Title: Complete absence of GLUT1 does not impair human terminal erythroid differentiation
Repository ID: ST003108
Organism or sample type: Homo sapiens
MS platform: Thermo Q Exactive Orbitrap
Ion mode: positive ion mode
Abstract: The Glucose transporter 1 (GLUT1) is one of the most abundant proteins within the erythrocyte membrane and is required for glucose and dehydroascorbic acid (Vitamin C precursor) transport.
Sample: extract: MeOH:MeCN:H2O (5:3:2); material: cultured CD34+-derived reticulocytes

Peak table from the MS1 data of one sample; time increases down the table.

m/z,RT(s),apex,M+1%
256.9154,230,1.2e5,-
162.9445,230,1.1e5,-
243.0020,230,1.0e5,-
98.9846,230,1.0e5,-
315.8837,230,8.6e4,-
289.1422,230,8.2e4,-
234.0970,230,6.9e4,-
83.5365,230,6.7e4,-
258.9109,230,6.3e4,-
132.0036,230,5.8e4,-
123.9676,230,5.7e4,-
199.0292,230,5.4e4,-
245.8793,231,1.2e5,-
779.6985,231,1.1e5,-
159.9826,231,9.1e4,-
857.4679,231,8.6e4,-
130.9330,231,7.4e4,-
215.8892,231,6.1e4,-
240.8870,231,4.8e4,-
158.9486,231,3.0e5,-
139.4693,231,8.4e4,-
225.9112,231,8.2e4,-
100.0761,231,6.0e4,-
341.8085,231,4.2e4,-
280.9150,232,2.6e5,-
314.8492,232,8.7e4,-
113.0713,232,7.3e4,-
354.8401,232,6.0e4,-
266.9376,232,5.5e4,-
93.0057,232,5.0e4,-
274.8571,232,1.7e5,-
200.8572,232,1.2e5,-
179.9906,232,4.6e4,-
173.9562,232,1.6e5,-
151.9863,232,4.4e4,-
102.0917,232,4.4e4,-
213.8887,233,1.6e5,-
249.9128,233,1.2e5,-
254.8916,233,5.0e4,-
293.8546,233,4.5e4,-
